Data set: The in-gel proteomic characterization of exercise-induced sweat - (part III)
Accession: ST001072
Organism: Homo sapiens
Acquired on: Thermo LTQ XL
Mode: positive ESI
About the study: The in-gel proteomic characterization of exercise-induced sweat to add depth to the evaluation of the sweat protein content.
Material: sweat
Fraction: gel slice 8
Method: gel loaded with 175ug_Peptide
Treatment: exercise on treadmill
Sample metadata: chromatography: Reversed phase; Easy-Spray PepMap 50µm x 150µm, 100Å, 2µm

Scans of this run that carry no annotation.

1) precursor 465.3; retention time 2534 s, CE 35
strong (>30%): 437.2 447.0
medium (5-30%): 352.1 362.3 371.0 380.2 419.2 420.6 421.2 429.0 436.6 445.1 448.1
weak (<5%): 178.2 239.1 251.2 319.1 336.2 337.2 350.4 351.2 364.9 372.0 379.4 392.6 403.1 406.6 422.1 423.2 424.0 437.9 465.2

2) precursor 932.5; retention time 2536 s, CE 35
strong (>30%): 867.5 900.9 902.1 909.6 913.6 914.5 915.5
medium (5-30%): 590.3 698.3 724.5 741.6 758.1 809.9 818.1 843.0 858.6 868.4 870.5 872.6 882.9 884.8 885.7 887.9 888.8 892.4 895.7 896.7 897.6 898.4 900.0 902.8 907.5 908.2 910.4 916.8 922.7

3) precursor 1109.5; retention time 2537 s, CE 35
strong (>30%): 644.4 1090.8 1091.6 1092.5
medium (5-30%): 465.3 610.4 627.3 645.5 758.6 763.5 764.5 823.5 829.7 845.5 882.4 883.4 932.5 937.7 938.5 944.7 948.6 954.2 994.0 994.8 1001.6 1033.9 1045.4 1046.6 1047.7 1063.8 1073.1 1074.6 1080.6 1081.7 1087.0 1094.1

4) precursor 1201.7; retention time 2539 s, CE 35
strong (>30%): 1045.6 1183.7 1184.7
medium (5-30%): 695.3 713.4 758.3 798.5 808.8 826.6 914.7 932.6 940.5 951.2 1008.6 1009.5 1014.5 1027.4 1044.5 1086.3 1123.7 1124.7 1136.6 1139.3 1141.7 1153.5 1157.1 1157.9 1165.5 1166.8 1169.6 1171.7 1172.6 1175.9 1181.8 1182.8 1186.7

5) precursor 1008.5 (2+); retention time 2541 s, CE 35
strong (>30%): 837.0 932.5 951.5 971.6 1045.6 1201.7
medium (5-30%): 758.5 759.5 780.2 828.2 845.5 846.6 894.4 933.5 942.7 952.3 969.6 971.0 972.5 976.3 977.4 984.9 987.1 990.6 991.4 1046.6 1084.6 1085.7 1171.6 1172.6 1202.7 1240.8 1241.9 1314.7 1315.9 1428.0

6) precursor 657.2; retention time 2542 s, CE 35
strong (>30%): 366.1 621.1 638.4 639.2
medium (5-30%): 204.1 274.0 292.1 521.0 535.0 541.3 542.9 552.6 562.9 564.0 580.4 583.9 585.5 593.7 597.8 599.9 601.5 610.7 611.5 612.3 613.1 614.1 615.9 619.1 620.4 628.3 637.0 640.2 647.5 648.7
weak (<5%): 571.5 629.3

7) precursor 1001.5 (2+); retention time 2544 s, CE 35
strong (>30%): 700.5 829.6 932.6 944.5 983.5 984.5 1045.6
medium (5-30%): 657.3 683.4 684.7 701.4 758.5 773.2 798.3 830.3 837.3 845.5 846.6 887.1 933.5 935.5 943.5 945.2 957.6 965.6 970.8 979.8 980.8 985.3 986.1 993.0 1046.7 1070.7 1187.8 1188.8 1300.8

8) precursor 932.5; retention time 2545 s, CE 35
strong (>30%): 867.4 888.4 900.8 902.7 910.2 913.9 914.6 915.5
medium (5-30%): 521.3 678.3 698.5 723.5 741.6 758.4 785.9 795.8 817.7 827.4 836.2 845.4 850.9 858.7 868.5 884.6 885.6 891.9 893.7 894.8 895.9 896.7 901.7 909.3 911.7 913.0 917.0 922.7

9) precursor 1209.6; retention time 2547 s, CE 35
strong (>30%): 1165.7 1191.6 1192.7
medium (5-30%): 1048.2 1078.6 1106.5 1108.5 1127.7 1147.4 1148.6 1164.6 1173.7 1174.5 1177.5 1178.4 1180.9 1181.7 1190.8
weak (<5%): 701.4 727.4 823.6 864.5 937.1 1037.6 1094.7 1096.4 1136.6 1145.8 1157.9 1163.3 1168.9 1172.9 1175.2 1176.0 1186.7 1188.9

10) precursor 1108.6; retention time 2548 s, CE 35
strong (>30%): 645.4 1090.8 1091.6 1092.6
medium (5-30%): 437.4 465.1 627.3 644.4 763.3 764.4 823.6 829.6 830.3 882.5 883.4 932.5 934.0 937.5 938.6 944.3 954.1 960.5 988.6 993.7 1045.6 1046.7 1063.5 1064.6 1065.4 1073.4 1074.6 1079.9 1080.9 1081.8 1088.5 1090.0

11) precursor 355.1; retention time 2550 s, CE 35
strong (>30%): 267.0 337.1
medium (5-30%): 285.1 291.1 311.1 327.0 336.4
weak (<5%): 270.1 284.4 308.9 318.9 334.9 338.2 339.1 355.0

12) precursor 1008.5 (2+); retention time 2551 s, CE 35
strong (>30%): 836.9 932.5 951.4 971.5 991.4 1045.6 1201.7
medium (5-30%): 601.4 658.2 758.5 780.2 827.6 837.8 845.5 846.6 894.1 933.6 942.4 943.2 952.2 969.0 972.6 976.5 977.6 986.9 990.6 992.1 1046.6 1084.6 1085.5 1171.7 1202.8 1314.8 1315.8 1428.0 1558.9

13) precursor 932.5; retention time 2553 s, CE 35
strong (>30%): 888.7 900.7 902.6 909.7 914.0 914.6 915.5
medium (5-30%): 497.1 521.2 698.4 740.8 741.6 758.5 786.4 810.0 817.8 838.3 845.7 850.3 867.2 868.1 884.6 885.8 888.0 891.6 892.5 894.1 895.7 896.5 897.4 901.6 908.8 910.8 911.8 912.6 917.1

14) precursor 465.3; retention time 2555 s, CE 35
strong (>30%): 437.4 447.2
medium (5-30%): 239.2 352.2 362.2 370.9 380.2 419.3 421.3 424.1 429.1 436.8 445.0 446.6 448.2
weak (<5%): 211.2 336.2 337.2 350.0 351.1 371.8 392.5 393.2 402.3 403.2 407.1 409.1 420.3 422.2 423.4 435.3

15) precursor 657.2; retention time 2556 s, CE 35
strong (>30%): 638.9
medium (5-30%): 204.1 274.2 292.2 366.2 520.8 543.0 563.0 564.0 598.1 601.3 611.2 612.5 613.2 621.1 637.1 639.9
weak (<5%): 423.2 535.0 537.1 541.3 579.9 582.7 593.1 595.2 597.2 599.2 600.2 615.5 619.9 627.0 628.5 640.6 643.1 647.6 648.9

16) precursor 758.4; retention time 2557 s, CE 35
strong (>30%): 739.4 740.0 740.7 741.6
medium (5-30%): 270.2 434.2 480.3 566.4 584.1 602.7 622.0 623.0 627.7 635.9 644.0 645.3 664.2 665.0 678.1 680.4 695.4 697.8 698.5 699.4 711.8 713.9 714.5 720.0 721.4 722.2 723.4 724.7 728.4 729.6 736.8 737.9

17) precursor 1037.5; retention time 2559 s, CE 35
strong (>30%): 699.3 711.4 810.5 874.5 891.5 1019.0 1019.8 1020.7
medium (5-30%): 339.1 387.1 424.2 484.2 536.3 554.4 571.5 614.4 647.1 663.9 664.5 682.4 683.3 694.1 716.3 728.4 793.4 809.5 846.5 856.5 863.3 873.5 909.5 950.6 994.7 1001.0 1001.9 1017.9

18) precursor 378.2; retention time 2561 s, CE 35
strong (>30%): 265.0
medium (5-30%): 237.1 333.1 359.2 360.0 361.0
weak (<5%): 334.1 335.1 337.0 350.2

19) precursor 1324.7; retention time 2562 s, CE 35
strong (>30%): 1037.5 1306.7 1307.8
medium (5-30%): 614.5 699.3 711.3 728.3 810.4 883.5 891.4 1020.5 1150.6 1160.5 1178.6 1288.9 1296.7 1305.8
weak (<5%): 642.6 664.4 745.4 823.3 856.5 933.1 961.2 1019.5 1133.6 1143.6 1161.6 1210.6 1238.0 1280.9 1288.0 1289.7 1290.7 1295.6 1302.2

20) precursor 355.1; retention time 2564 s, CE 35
strong (>30%): 267.0 337.0
medium (5-30%): 285.1 291.0 336.2
weak (<5%): 260.9 270.2 284.4 311.0 311.9 313.9 326.2 327.2 338.0 339.1 354.8

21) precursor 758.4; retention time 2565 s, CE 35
strong (>30%): 722.1 740.0 740.7 741.5
medium (5-30%): 359.2 489.2 497.4 521.3 566.4 573.4 584.4 621.9 627.5 635.8 643.9 645.0 662.2 664.1 665.0 673.1 678.7 680.3 693.6 696.1 698.6 704.0 711.8 713.8 714.5 719.8 723.2 724.6 728.4 736.0 737.8 738.9

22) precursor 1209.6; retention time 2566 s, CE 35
strong (>30%): 1165.7 1191.6 1192.6
medium (5-30%): 1096.6 1147.8 1148.8 1163.9 1164.6 1166.6 1174.6 1175.6 1181.7 1182.6 1189.8 1193.6
weak (<5%): 762.5 813.5 823.4 840.4 864.5 882.3 939.2 940.4 983.6 1079.5 1091.4 1092.1 1108.5 1109.6 1149.8 1156.3 1173.6 1177.0 1178.2 1180.5 1187.8

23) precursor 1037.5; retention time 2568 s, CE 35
strong (>30%): 699.4 711.5 810.6 874.4 891.4 1019.4 1020.5
medium (5-30%): 339.0 424.3 467.3 536.3 553.3 569.4 571.5 614.3 642.4 664.5 681.4 682.5 710.4 716.4 728.3 744.3 809.5 827.3 829.2 846.5 863.7 873.5 892.4 909.6 940.4 991.0 1000.8 1014.9 1018.3

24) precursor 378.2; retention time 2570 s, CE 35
strong (>30%): 264.9
medium (5-30%): 237.1 333.2 359.4 360.0 361.0
weak (<5%): 262.1 332.5 334.1 335.1 337.0 350.2 377.9

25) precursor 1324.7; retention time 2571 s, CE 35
strong (>30%): 1037.5 1305.8 1306.7
medium (5-30%): 571.4 681.4 699.3 711.3 728.4 810.6 891.5 1019.6 1020.7 1073.5 1150.5 1178.5 1210.4 1279.5 1282.1 1288.2 1289.2 1295.6 1307.8
weak (<5%): 666.4 682.4 792.8 809.7 865.7 883.7 943.7 1151.7 1160.7 1187.6 1271.8 1291.3 1292.4 1304.0

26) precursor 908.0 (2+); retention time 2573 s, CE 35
strong (>30%): 760.2 1037.5 1038.6
medium (5-30%): 629.2 647.2 665.3 673.1 699.3 742.3 761.5 778.3 889.7 890.4 1150.7 1324.8
weak (<5%): 378.2 559.7 560.4 571.3 724.1 771.8 779.5 793.7 827.4 828.4 861.8 871.9 887.7 891.0 891.8 1151.6 1237.6 1238.8 1325.8 1437.7 1668.9

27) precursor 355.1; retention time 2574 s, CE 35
strong (>30%): 267.0 336.9
medium (5-30%): 285.0 291.1 311.1 327.2
weak (<5%): 253.2 261.1 270.2 284.3 312.1 335.1 338.1 339.1 354.9

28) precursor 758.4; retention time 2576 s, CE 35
strong (>30%): 698.8 722.0 737.9 739.2 739.9 740.6 741.6
medium (5-30%): 480.1 497.2 521.2 554.5 572.2 600.6 621.9 622.8 644.1 645.0 661.1 663.5 664.2 665.0 669.1 670.6 673.0 680.3 694.1 697.8 712.0 714.0 714.7 720.0 721.1 723.3 733.4 736.8 749.7

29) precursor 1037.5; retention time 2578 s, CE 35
strong (>30%): 699.6 810.3 891.4 1019.5 1020.6
medium (5-30%): 339.2 407.2 424.3 467.3 553.3 554.4 569.3 571.4 614.5 664.3 681.2 683.4 698.9 710.4 711.5 716.2 727.9 728.6 793.5 809.5 827.6 846.1 856.7 873.6 874.3 909.6 923.4 940.6 1002.7 1010.6 1018.6

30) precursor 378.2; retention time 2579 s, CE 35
strong (>30%): 265.1 360.0
medium (5-30%): 237.1 264.5 333.1 336.9 359.1 361.1
weak (<5%): 262.1 334.0 334.8 350.4 378.3

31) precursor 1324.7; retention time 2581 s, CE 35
strong (>30%): 1037.5 1305.7 1306.6 1307.7
medium (5-30%): 553.8 571.4 649.2 699.3 810.3 874.3 891.5 909.2 997.6 1019.6 1020.6 1134.1 1150.8 1178.4 1279.3 1288.8 1296.0
weak (<5%): 614.4 642.3 664.4 719.5 827.5 856.8 873.4 918.3 961.5 1047.5 1261.1 1262.1 1262.9 1309.6 1311.3

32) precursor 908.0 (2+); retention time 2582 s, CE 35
strong (>30%): 1037.5 1038.6
medium (5-30%): 647.4 673.2 699.4 742.3 760.3 761.4 778.5 793.9 871.9 889.8 890.8 1150.6 1237.7 1324.6 1325.5
weak (<5%): 491.2 560.0 571.2 629.2 648.5 665.3 732.9 743.4 767.8 827.5 844.0 848.8 861.8 893.1 970.5 1020.4 1098.5 1151.8 1373.5

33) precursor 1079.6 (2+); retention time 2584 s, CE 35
strong (>30%): 906.7 958.0 1005.0 1013.5 1014.2 1058.4 1061.5 1062.3 1063.3 1470.1 1625.8 1644.0
medium (5-30%): 515.5 602.5 939.1 956.7 958.7 964.9 1004.0 1005.8 1015.6 1016.4 1022.5 1028.4 1031.7 1035.6 1047.9 1052.6 1054.6 1060.6 1357.6 1538.8 1556.4 1557.8 1626.9 1644.9

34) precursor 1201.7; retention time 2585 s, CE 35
strong (>30%): 1141.7 1165.9 1171.6 1183.7 1184.7
medium (5-30%): 695.5 713.3 758.6 790.8 826.6 836.6 914.4 932.3 940.6 951.2 1009.5 1010.6 1027.7 1045.0 1045.8 1053.6 1069.8 1086.3 1096.4 1124.2 1125.0 1134.3 1136.4 1148.7 1153.8 1154.9 1157.1 1157.8 1166.7 1174.6 1182.8

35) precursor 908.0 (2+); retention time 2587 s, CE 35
strong (>30%): 1037.6 1038.6
medium (5-30%): 560.2 629.1 673.2 699.5 742.2 760.4 761.6 778.3 793.8 871.8 888.4 889.6 890.3 891.0 1150.8 1324.6 1325.5
weak (<5%): 491.1 571.2 647.2 665.4 724.3 733.2 743.3 776.2 827.4 872.9 886.1 893.8 1098.6 1237.3 1238.1 1506.1 1668.7

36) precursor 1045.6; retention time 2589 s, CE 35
strong (>30%): 1027.6 1028.7
medium (5-30%): 521.3 741.3 758.6 930.9 931.5 995.1 1001.3 1002.0 1008.7 1009.6 1015.6 1026.5 1030.4
weak (<5%): 359.2 489.2 497.4 539.1 573.4 590.2 634.5 679.7 828.6 845.3 854.7 910.0 968.7 981.8 997.7 998.7 1010.6 1012.6 1014.7 1023.3 1024.8

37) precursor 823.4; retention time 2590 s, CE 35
strong (>30%): 795.4 804.7 805.4
medium (5-30%): 535.0 597.2 686.9 695.4 709.1 710.1 728.9 729.9 763.8 776.8 777.8 778.7 779.6 786.7 787.5 788.5 792.0 794.2 802.8 804.1 806.5
weak (<5%): 571.5 585.1 594.4 658.0 708.4 719.5 743.4 750.5 759.9 761.3 785.7 814.0

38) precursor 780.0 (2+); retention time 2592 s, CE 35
strong (>30%): 601.4 665.7 758.5 761.4 762.4 932.5 1045.7
medium (5-30%): 514.6 515.5 599.4 627.0 627.8 643.8 658.2 664.6 693.8 715.8 720.0 720.9 734.0 735.3 741.4 743.0 743.8 745.1 746.3 749.6 751.1 751.9 759.6 760.8 763.4 771.5 845.6 933.7 1046.8

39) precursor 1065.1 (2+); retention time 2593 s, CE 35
strong (>30%): 932.6 951.3 1045.5 1046.6 1047.6 1048.7 1201.7
medium (5-30%): 714.5 758.4 780.1 828.1 836.5 837.2 845.3 933.5 941.8 942.7 952.3 1018.4 1019.5 1025.4 1026.3 1029.2 1033.7 1039.4 1042.3 1043.2 1084.5 1085.6 1197.6 1198.4 1202.7 1285.8 1315.3 1429.2 1754.2

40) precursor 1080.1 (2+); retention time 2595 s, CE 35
strong (>30%): 870.5 1004.7 1013.7 1015.1 1035.5 1037.5 1051.8 1054.7 1060.1 1061.5 1062.5 1063.5 1626.2
medium (5-30%): 515.4 905.6 948.6 952.6 958.4 986.4 994.1 996.2 1007.4 1025.7 1041.5 1042.6 1043.9 1053.0 1056.0 1057.7 1064.8 1356.7 1469.7 1543.9 1557.5 1558.1 1643.8
